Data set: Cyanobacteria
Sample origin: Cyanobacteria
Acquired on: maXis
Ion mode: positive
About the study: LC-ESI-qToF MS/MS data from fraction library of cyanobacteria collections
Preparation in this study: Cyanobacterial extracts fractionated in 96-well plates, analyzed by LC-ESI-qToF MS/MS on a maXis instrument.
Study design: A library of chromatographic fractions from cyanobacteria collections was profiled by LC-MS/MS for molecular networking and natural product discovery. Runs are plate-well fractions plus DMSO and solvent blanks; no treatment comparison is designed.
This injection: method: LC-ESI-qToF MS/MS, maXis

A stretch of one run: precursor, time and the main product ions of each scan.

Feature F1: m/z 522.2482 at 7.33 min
strong (>30%): 414.2031 235.1232 307.0976 453.2823 341.0310 479.4125 490.2151 137.0963 154.1319 177.1229

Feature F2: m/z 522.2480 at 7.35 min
strong (>30%): 233.0737 137.0962 401.2543 107.0834 264.1653 390.1882 320.6621 346.3109 250.2052 303.0614

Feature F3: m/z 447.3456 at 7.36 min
strong (>30%): 348.2831 382.2635 223.0887 433.1577 221.1132 277.1376 352.6882 316.1870 355.6927 195.9107

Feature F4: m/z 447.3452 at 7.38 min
strong (>30%): 348.2858 349.2856 349.1687 236.0426 249.1641 258.1026 141.0653 413.3283 445.3621 171.0749

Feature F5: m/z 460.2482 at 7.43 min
strong (>30%): 458.2527 227.0393 243.1533 431.2938 338.2666 122.1159 275.1897 427.3288 298.1889 155.1121

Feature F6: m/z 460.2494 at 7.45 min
strong (>30%): 457.2682 285.2417 457.3144 292.1336 235.2001 159.0009 187.1188 221.0960 245.1191 263.0350

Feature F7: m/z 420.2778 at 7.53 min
strong (>30%): 138.0867 392.2209 417.2690 417.3118 226.9547 365.7510 340.2773 401.8439 329.1353 192.0683

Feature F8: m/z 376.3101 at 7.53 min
strong (>30%): 334.9198 166.1667 374.2280 121.0650 344.2762 202.1353 329.3736 201.1636 285.2343 212.2478

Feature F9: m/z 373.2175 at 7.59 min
strong (>30%): 274.0285 328.2301 327.7291 327.2251 153.0441 195.1259 226.1822 321.0864 270.1774 329.2261

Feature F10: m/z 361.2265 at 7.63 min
strong (>30%): 328.2614 274.1916 361.2305 235.1283 329.2681
medium (5-30%): 330.2646 204.1355 183.1141 223.1288 289.1740

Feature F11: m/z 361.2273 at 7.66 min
strong (>30%): 274.1892 235.1291 328.2624 315.1914
medium (5-30%): 329.2672 233.1484 330.2747 275.1880 218.1542 121.0271

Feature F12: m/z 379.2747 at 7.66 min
strong (>30%): 195.1260 287.2357 133.0855 189.1597 157.0985 269.2261 145.1052 377.2539 209.1189 289.2682
